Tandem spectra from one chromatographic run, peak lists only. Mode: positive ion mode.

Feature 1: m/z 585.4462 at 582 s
{"mz": [585.448, 200.959, 107.968, 511.326, 282.279, 158.946],
 "intensity": [1.00, 0.09, 0.07, 0.06, 0.05, 0.05]}

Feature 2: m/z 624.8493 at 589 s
{"mz": [622.030, 226.948, 216.922, 623.028, 540.000, 158.963, 393.967, 477.990, 218.915, 200.947, 475.990, 352.909, 148.943, 289.939, 331.941, 540.994, 415.967, 244.973, 559.485, 456.010, 186.957, 331.002],
 "intensity": [1.00, 0.30, 0.27, 0.26, 0.16, 0.15, 0.10, 0.08, 0.08, 0.07, 0.07, 0.05, 0.05, 0.04, 0.04, 0.04, 0.04, 0.04, 0.04, 0.03, 0.03, 0.03]}

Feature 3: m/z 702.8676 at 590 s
{"mz": [184.073, 226.952, 158.965, 185.078, 124.997, 294.936, 227.952, 362.921, 430.919, 200.955],
 "intensity": [1.00, 0.79, 0.17, 0.07, 0.06, 0.04, 0.04, 0.04, 0.03, 0.03]}

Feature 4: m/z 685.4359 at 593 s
{"mz": [685.435, 615.496, 616.503],
 "intensity": [1.00, 0.01, 0.01]}

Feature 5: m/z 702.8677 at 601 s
{"mz": [184.072, 226.951, 158.963, 185.078, 362.930, 294.935, 430.889, 297.994, 270.979, 216.928, 227.953],
 "intensity": [1.00, 0.91, 0.29, 0.07, 0.07, 0.06, 0.04, 0.04, 0.04, 0.03, 0.03]}

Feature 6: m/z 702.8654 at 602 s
{"mz": [184.072, 226.950, 158.965, 216.919, 176.062, 294.933, 362.910, 200.955, 227.958, 362.932, 185.076, 298.024],
 "intensity": [1.00, 0.90, 0.31, 0.07, 0.07, 0.06, 0.05, 0.04, 0.04, 0.04, 0.04, 0.04]}

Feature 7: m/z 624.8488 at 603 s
{"mz": [622.030, 226.950, 216.923, 158.964, 623.017, 540.009, 477.957, 125.994, 477.987, 558.003, 218.907, 422.237],
 "intensity": [1.00, 0.31, 0.29, 0.18, 0.17, 0.16, 0.06, 0.06, 0.05, 0.05, 0.03, 0.03]}

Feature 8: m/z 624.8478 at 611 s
{"mz": [622.027, 216.920, 226.951, 158.964, 623.036, 540.009, 200.956, 558.006, 541.013, 477.993, 393.974, 218.913, 455.988, 622.974, 267.943, 621.851, 621.889, 291.942, 476.005, 291.890, 228.963, 283.260, 287.936, 354.932, 216.963, 311.296, 162.099, 330.939],
 "intensity": [1.00, 0.40, 0.40, 0.23, 0.20, 0.17, 0.11, 0.08, 0.07, 0.06, 0.06, 0.06, 0.06, 0.05, 0.05, 0.05, 0.05, 0.05, 0.04, 0.04, 0.04, 0.04, 0.04, 0.04, 0.04, 0.04, 0.04, 0.04]}

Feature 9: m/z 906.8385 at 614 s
{"mz": [226.952, 362.925, 430.916, 294.931, 498.910, 227.952, 336.928, 566.872, 216.927, 362.877, 218.907, 158.963, 362.841, 354.884, 256.964, 244.982, 146.977, 270.980, 352.921, 498.866, 782.575, 394.878, 781.538, 571.858, 836.664, 404.913, 668.771, 134.985],
 "intensity": [1.00, 0.30, 0.26, 0.16, 0.10, 0.08, 0.08, 0.07, 0.07, 0.07, 0.07, 0.06, 0.05, 0.05, 0.05, 0.05, 0.05, 0.05, 0.04, 0.04, 0.04, 0.04, 0.04, 0.04, 0.04, 0.04, 0.04, 0.04]}

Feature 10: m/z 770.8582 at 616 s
{"mz": [226.951, 184.075, 158.966, 294.940, 362.925, 146.984, 430.913, 200.957, 164.014],
 "intensity": [1.00, 0.23, 0.18, 0.12, 0.11, 0.06, 0.05, 0.04, 0.03]}

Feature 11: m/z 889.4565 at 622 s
{"mz": [226.952, 158.962, 146.982, 352.905, 243.938, 270.972, 176.064, 336.922, 218.920, 294.929, 763.482, 420.895, 200.950, 430.909, 618.858, 311.034, 353.895, 354.897, 271.164, 227.061, 348.209],
 "intensity": [1.00, 0.51, 0.15, 0.12, 0.10, 0.09, 0.07, 0.07, 0.06, 0.06, 0.06, 0.05, 0.04, 0.04, 0.04, 0.04, 0.04, 0.04, 0.04, 0.04, 0.04]}

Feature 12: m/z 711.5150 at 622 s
{"mz": [643.518, 644.527, 645.536, 226.954, 158.964, 226.939, 200.954, 218.919, 643.407, 327.227, 336.921, 645.481, 644.420, 301.011, 437.156, 527.024, 203.018, 243.948, 169.964, 172.031, 176.052],
 "intensity": [1.00, 0.59, 0.17, 0.16, 0.15, 0.11, 0.10, 0.09, 0.08, 0.06, 0.06, 0.06, 0.06, 0.05, 0.05, 0.05, 0.05, 0.05, 0.05, 0.05, 0.05]}

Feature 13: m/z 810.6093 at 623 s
{"mz": [184.073, 146.980, 751.529, 200.956, 627.521, 216.927, 226.948, 158.961, 336.928, 270.973, 807.508, 625.504, 810.598, 808.487, 808.617, 751.445, 807.464, 752.544, 135.004, 606.517, 752.513, 605.540, 146.947, 623.507, 629.517, 643.530, 526.255, 806.499],
 "intensity": [1.00, 0.68, 0.24, 0.23, 0.22, 0.22, 0.20, 0.17, 0.16, 0.15, 0.13, 0.13, 0.13, 0.12, 0.11, 0.10, 0.10, 0.10, 0.10, 0.09, 0.09, 0.09, 0.09, 0.08, 0.08, 0.08, 0.08, 0.08]}

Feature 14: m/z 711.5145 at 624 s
{"mz": [643.529, 644.528, 226.953, 200.953, 645.532, 158.962, 643.408, 605.565, 302.977, 644.418, 208.895, 186.019, 413.997, 336.849, 270.981, 216.924, 154.923],
 "intensity": [1.00, 0.55, 0.20, 0.17, 0.15, 0.13, 0.06, 0.05, 0.05, 0.05, 0.05, 0.05, 0.05, 0.05, 0.05, 0.04, 0.04]}

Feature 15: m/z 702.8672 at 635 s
{"mz": [226.952, 184.074, 158.964, 294.938, 362.929, 200.956, 185.073, 430.917],
 "intensity": [1.00, 0.40, 0.32, 0.10, 0.06, 0.04, 0.04, 0.04]}

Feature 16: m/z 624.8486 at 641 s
{"mz": [622.033, 216.923, 226.954, 158.964, 623.032, 218.920, 135.002, 413.966, 477.969, 540.020, 393.977, 621.889, 148.926, 353.953, 295.100, 200.951, 270.975, 212.919],
 "intensity": [1.00, 0.24, 0.24, 0.18, 0.18, 0.10, 0.08, 0.08, 0.07, 0.06, 0.05, 0.05, 0.05, 0.04, 0.04, 0.04, 0.03, 0.03]}

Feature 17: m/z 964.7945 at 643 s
{"mz": [226.951, 362.927, 420.890, 270.978, 158.967, 294.944, 430.924, 430.896, 352.901, 216.922, 624.852, 135.002, 430.856, 336.943, 782.564, 200.954, 218.920, 566.857, 352.871, 498.910, 557.875, 354.898, 336.923, 488.894, 626.880, 530.886, 422.874, 472.905],
 "intensity": [1.00, 0.26, 0.21, 0.19, 0.17, 0.17, 0.16, 0.14, 0.13, 0.12, 0.10, 0.09, 0.09, 0.09, 0.09, 0.09, 0.08, 0.08, 0.08, 0.07, 0.07, 0.07, 0.06, 0.06, 0.06, 0.06, 0.06, 0.06]}

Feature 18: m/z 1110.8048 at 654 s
{"mz": [226.950, 430.912, 362.928, 634.872, 498.892, 566.885, 158.965, 270.979, 226.882, 770.855, 420.870, 227.947, 431.920, 226.824, 782.577, 158.944, 651.872, 838.856, 702.862, 519.935, 811.617, 294.938, 563.075, 200.945, 336.924, 216.952, 329.212, 363.918],
 "intensity": [1.00, 0.60, 0.37, 0.27, 0.25, 0.24, 0.22, 0.19, 0.10, 0.09, 0.09, 0.08, 0.07, 0.07, 0.07, 0.07, 0.07, 0.06, 0.06, 0.06, 0.06, 0.06, 0.06, 0.06, 0.05, 0.05, 0.05, 0.05]}

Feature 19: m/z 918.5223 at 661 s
{"mz": [226.952, 146.981, 850.687, 782.581, 780.551, 723.510, 783.580, 600.498, 158.964, 782.539, 498.880, 597.478, 270.964, 352.892, 598.465, 784.577, 781.558, 206.054, 724.491, 294.938, 852.666, 599.504, 721.489, 362.917, 430.895, 250.962, 851.681, 378.904],
 "intensity": [1.00, 0.19, 0.18, 0.18, 0.17, 0.14, 0.14, 0.13, 0.13, 0.12, 0.11, 0.11, 0.10, 0.10, 0.09, 0.09, 0.08, 0.08, 0.08, 0.08, 0.08, 0.08, 0.07, 0.07, 0.07, 0.06, 0.06, 0.06]}

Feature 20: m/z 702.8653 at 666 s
{"mz": [226.952, 158.964, 184.074, 362.927, 294.938, 430.916, 226.900],
 "intensity": [1.00, 0.33, 0.17, 0.07, 0.06, 0.03, 0.03]}

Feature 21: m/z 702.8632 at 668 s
{"mz": [226.950, 158.965, 184.074, 294.935, 362.905, 430.913, 227.956, 298.025],
 "intensity": [1.00, 0.30, 0.21, 0.08, 0.05, 0.04, 0.04, 0.03]}

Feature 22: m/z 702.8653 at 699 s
{"mz": [226.951, 158.964, 184.073, 294.937, 362.923, 227.956],
 "intensity": [1.00, 0.26, 0.11, 0.10, 0.05, 0.04]}

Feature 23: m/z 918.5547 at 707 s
{"mz": [226.952, 782.563, 146.980, 135.001, 362.922, 783.561, 723.472, 158.966, 721.431, 577.515, 724.513, 599.505, 270.973, 159.975, 430.887, 362.822, 780.506, 780.569, 600.406, 411.148, 206.050, 339.011, 783.519, 336.892, 200.956, 343.985, 726.478],
 "intensity": [1.00, 0.19, 0.17, 0.13, 0.12, 0.11, 0.10, 0.10, 0.09, 0.09, 0.09, 0.09, 0.08, 0.08, 0.08, 0.08, 0.07, 0.07, 0.07, 0.06, 0.06, 0.06, 0.06, 0.06, 0.06, 0.05, 0.05]}

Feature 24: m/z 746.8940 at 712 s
{"mz": [270.979, 200.951, 226.954, 135.001, 158.972, 184.064, 226.928, 336.925, 269.992, 268.962, 176.070, 134.020, 271.982, 202.981, 343.188, 270.902, 312.022, 475.390, 135.047, 298.040, 294.941, 447.953, 474.989, 136.006, 635.110],
 "intensity": [1.00, 0.54, 0.40, 0.35, 0.23, 0.14, 0.12, 0.11, 0.10, 0.10, 0.07, 0.07, 0.06, 0.06, 0.06, 0.06, 0.06, 0.06, 0.05, 0.05, 0.05, 0.05, 0.05, 0.05, 0.05]}

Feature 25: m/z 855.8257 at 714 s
{"mz": [226.948, 158.965, 270.976, 146.981, 430.894, 227.950, 243.940, 135.000, 674.536, 362.910, 312.025, 294.931, 226.912, 312.050, 673.500, 310.988, 200.961, 175.044, 790.527, 583.876, 312.973, 448.954, 243.985, 458.043, 412.988],
 "intensity": [1.00, 0.45, 0.16, 0.15, 0.14, 0.13, 0.11, 0.11, 0.11, 0.10, 0.09, 0.09, 0.09, 0.09, 0.08, 0.08, 0.07, 0.07, 0.07, 0.06, 0.06, 0.06, 0.06, 0.06, 0.06]}

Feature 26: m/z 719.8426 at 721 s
{"mz": [226.951, 158.967, 243.940, 176.064, 135.004, 200.952, 107.971, 311.943, 134.959, 240.960, 379.882, 244.976, 336.054, 188.037, 312.052, 270.988, 309.895, 338.916],
 "intensity": [1.00, 0.21, 0.16, 0.14, 0.14, 0.10, 0.10, 0.10, 0.08, 0.08, 0.07, 0.06, 0.06, 0.06, 0.06, 0.06, 0.05, 0.05]}

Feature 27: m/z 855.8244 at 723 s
{"mz": [226.948, 146.980, 362.929, 312.038, 158.966, 107.968, 135.003, 447.915, 311.933, 200.953, 446.903, 230.983, 310.866, 294.928, 651.530, 379.923, 243.959, 243.935, 790.537, 162.049, 107.081, 725.533, 430.901, 674.524, 162.012, 726.519, 312.965, 566.880],
 "intensity": [1.00, 0.24, 0.21, 0.17, 0.14, 0.10, 0.10, 0.10, 0.10, 0.09, 0.08, 0.07, 0.07, 0.06, 0.06, 0.06, 0.06, 0.06, 0.06, 0.05, 0.05, 0.05, 0.05, 0.05, 0.05, 0.05, 0.05, 0.05]}

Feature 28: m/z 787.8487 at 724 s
{"mz": [184.072, 226.951, 158.966, 146.982, 243.942, 176.066, 294.944, 185.076, 725.485, 311.013, 124.997, 784.594, 312.013, 135.005, 244.956, 314.999, 314.017, 380.942],
 "intensity": [1.00, 0.53, 0.12, 0.12, 0.09, 0.07, 0.07, 0.06, 0.06, 0.05, 0.04, 0.04, 0.04, 0.04, 0.04, 0.04, 0.04, 0.03]}

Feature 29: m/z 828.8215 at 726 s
{"mz": [226.954, 216.924, 352.897, 362.931, 146.973, 270.979, 200.949, 146.984, 294.939, 354.904, 647.493, 218.921, 420.881, 645.442, 158.966, 690.644, 217.926, 184.078, 226.897, 135.000, 766.515, 526.255, 771.492, 421.903, 473.888, 245.965, 422.890, 558.907],
 "intensity": [1.00, 0.43, 0.28, 0.21, 0.16, 0.16, 0.16, 0.15, 0.13, 0.12, 0.11, 0.11, 0.10, 0.10, 0.09, 0.09, 0.07, 0.07, 0.06, 0.06, 0.05, 0.05, 0.05, 0.05, 0.05, 0.05, 0.05, 0.05]}

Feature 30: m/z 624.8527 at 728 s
{"mz": [622.032, 216.922, 226.951, 623.037, 540.003, 477.995, 200.953, 621.919, 158.964, 558.007, 413.955, 475.998, 394.983, 332.957, 218.907, 351.938, 477.945, 353.952, 467.180, 535.285, 284.977, 176.031, 191.928, 312.009, 455.993, 253.145, 256.934, 373.963],
 "intensity": [1.00, 0.43, 0.39, 0.36, 0.19, 0.14, 0.12, 0.12, 0.10, 0.08, 0.06, 0.05, 0.04, 0.04, 0.04, 0.04, 0.04, 0.04, 0.04, 0.04, 0.03, 0.03, 0.03, 0.03, 0.03, 0.03, 0.03, 0.03]}

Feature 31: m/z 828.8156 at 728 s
{"mz": [226.954, 216.923, 146.983, 158.963, 184.071, 420.888, 294.928, 362.922, 690.611, 200.952, 270.970, 353.903, 218.906, 352.896, 422.889, 216.895, 227.950, 430.902, 825.571, 488.874, 131.080, 362.823, 766.533, 362.885, 646.477, 124.999, 641.495, 815.022],
 "intensity": [1.00, 0.59, 0.26, 0.19, 0.14, 0.13, 0.13, 0.12, 0.12, 0.10, 0.10, 0.09, 0.09, 0.09, 0.09, 0.08, 0.07, 0.07, 0.07, 0.07, 0.07, 0.07, 0.07, 0.07, 0.06, 0.06, 0.06, 0.06]}

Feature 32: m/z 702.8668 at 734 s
{"mz": [226.951, 184.073, 158.964, 362.924, 227.956, 294.939, 430.906],
 "intensity": [1.00, 0.65, 0.21, 0.12, 0.06, 0.05, 0.04]}

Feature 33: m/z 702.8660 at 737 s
{"mz": [184.073, 226.951, 158.964, 362.918, 185.075, 294.936, 227.955],
 "intensity": [1.00, 0.72, 0.18, 0.07, 0.06, 0.04, 0.03]}

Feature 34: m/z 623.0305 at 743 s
{"mz": [623.035, 540.007, 477.981, 558.017, 393.969, 475.995, 415.971, 331.956, 413.977, 455.985, 541.006, 351.959, 353.960, 289.944, 539.919, 354.938, 457.982, 329.958, 352.951, 291.943, 414.957, 416.951, 542.007, 287.942, 349.972, 478.973, 246.921, 334.944],
 "intensity": [1.00, 0.95, 0.41, 0.36, 0.32, 0.24, 0.19, 0.18, 0.17, 0.17, 0.12, 0.08, 0.08, 0.08, 0.07, 0.06, 0.06, 0.06, 0.05, 0.05, 0.05, 0.05, 0.05, 0.05, 0.05, 0.05, 0.04, 0.04]}

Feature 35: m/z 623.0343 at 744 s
{"mz": [540.005, 623.036, 477.989, 558.017, 393.968, 475.997, 413.977, 415.969, 455.990, 541.006, 351.957, 457.983, 331.951, 289.940, 204.974, 352.948, 395.954, 329.955, 291.937, 269.937, 125.993, 519.979, 290.925, 539.894, 416.969, 333.952, 373.952, 353.960],
 "intensity": [1.00, 0.87, 0.43, 0.26, 0.25, 0.24, 0.19, 0.18, 0.16, 0.13, 0.11, 0.11, 0.10, 0.09, 0.08, 0.06, 0.06, 0.06, 0.06, 0.06, 0.06, 0.05, 0.05, 0.05, 0.05, 0.05, 0.05, 0.05]}

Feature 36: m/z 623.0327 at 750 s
{"mz": [623.034, 540.006, 477.991, 558.016, 475.995, 393.968, 455.986, 415.971, 413.974, 541.008, 351.963, 457.984, 331.953, 289.941, 353.954, 269.937, 559.017, 311.943, 478.992, 395.970, 204.974, 373.964, 329.957, 416.962, 333.949, 291.940, 287.943, 391.974],
 "intensity": [1.00, 0.87, 0.45, 0.26, 0.22, 0.21, 0.20, 0.17, 0.14, 0.12, 0.08, 0.08, 0.08, 0.07, 0.06, 0.05, 0.05, 0.05, 0.04, 0.04, 0.04, 0.04, 0.04, 0.04, 0.04, 0.04, 0.04, 0.04]}

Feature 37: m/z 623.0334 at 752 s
{"mz": [540.005, 623.035, 477.988, 558.015, 455.986, 475.992, 393.965, 413.974, 415.970, 331.956, 541.006, 351.957, 289.943, 269.940, 291.942, 457.969, 287.948, 290.930, 354.940, 353.949, 478.995, 333.951, 373.967, 349.966, 414.955, 125.993, 476.989, 292.918],
 "intensity": [1.00, 0.92, 0.40, 0.34, 0.25, 0.25, 0.22, 0.19, 0.15, 0.13, 0.12, 0.10, 0.08, 0.06, 0.06, 0.06, 0.05, 0.05, 0.05, 0.05, 0.04, 0.04, 0.04, 0.04, 0.04, 0.04, 0.04, 0.03]}

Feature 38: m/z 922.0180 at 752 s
{"mz": [922.015, 301.138, 178.979, 752.172, 622.015, 302.141, 855.040, 697.964, 613.785, 625.427, 247.238, 698.014],
 "intensity": [1.00, 0.28, 0.15, 0.08, 0.07, 0.07, 0.07, 0.06, 0.06, 0.05, 0.04, 0.04]}

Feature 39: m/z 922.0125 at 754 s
{"mz": [922.017, 301.140, 644.008, 301.077, 302.143, 622.039, 719.204, 729.542, 748.562, 790.000, 737.623],
 "intensity": [1.00, 0.21, 0.06, 0.05, 0.04, 0.04, 0.04, 0.04, 0.04, 0.04, 0.03]}

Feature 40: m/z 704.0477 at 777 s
{"mz": [644.015, 643.931, 645.029, 315.945, 550.145, 184.081, 602.000, 512.803, 643.749, 644.990, 622.034],
 "intensity": [1.00, 0.17, 0.12, 0.06, 0.06, 0.06, 0.05, 0.05, 0.05, 0.05, 0.05]}

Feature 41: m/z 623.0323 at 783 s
{"mz": [540.006, 623.032, 477.989, 558.016, 475.992, 393.971, 455.987, 413.975, 415.968, 331.952, 541.008, 351.961, 457.982, 289.943, 478.989, 291.939, 353.957, 287.945, 373.965, 290.927, 125.992, 349.965, 245.939, 269.943, 559.021, 391.976, 494.007, 395.965],
 "intensity": [1.00, 0.91, 0.40, 0.31, 0.24, 0.21, 0.19, 0.17, 0.14, 0.13, 0.13, 0.11, 0.07, 0.06, 0.06, 0.06, 0.06, 0.05, 0.05, 0.05, 0.05, 0.05, 0.05, 0.04, 0.04, 0.04, 0.04, 0.04]}

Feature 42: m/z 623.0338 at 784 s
{"mz": [540.006, 623.031, 477.991, 558.018, 475.993, 393.972, 455.987, 331.954, 413.978, 541.012, 415.972, 351.960, 289.945, 457.984, 353.957, 333.950, 373.964, 395.965, 125.992, 287.947, 329.953, 269.937, 559.019, 478.989, 291.938, 290.932, 352.943, 245.938],
 "intensity": [1.00, 0.85, 0.35, 0.34, 0.23, 0.20, 0.18, 0.16, 0.14, 0.13, 0.12, 0.11, 0.09, 0.07, 0.06, 0.05, 0.05, 0.05, 0.05, 0.05, 0.05, 0.05, 0.04, 0.04, 0.04, 0.04, 0.04, 0.04]}

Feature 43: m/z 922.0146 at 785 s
{"mz": [922.015, 301.138, 789.999, 677.983, 661.775, 622.021],
 "intensity": [1.00, 0.12, 0.04, 0.02, 0.02, 0.02]}

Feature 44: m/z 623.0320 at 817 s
{"mz": [540.004, 623.033, 477.988, 558.018, 393.969, 475.993, 455.988, 415.970, 413.976, 541.012, 331.952, 351.958, 289.942, 457.986, 353.954, 290.925, 373.963, 478.982, 476.994, 329.959, 291.937, 395.967, 269.934, 287.946, 125.992, 559.016, 245.938, 204.975],
 "intensity": [1.00, 0.84, 0.41, 0.33, 0.24, 0.23, 0.20, 0.14, 0.14, 0.11, 0.11, 0.10, 0.08, 0.07, 0.06, 0.05, 0.05, 0.05, 0.05, 0.04, 0.04, 0.04, 0.04, 0.04, 0.04, 0.04, 0.03, 0.03]}

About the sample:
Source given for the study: animalia
Acquired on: maXis
Preparation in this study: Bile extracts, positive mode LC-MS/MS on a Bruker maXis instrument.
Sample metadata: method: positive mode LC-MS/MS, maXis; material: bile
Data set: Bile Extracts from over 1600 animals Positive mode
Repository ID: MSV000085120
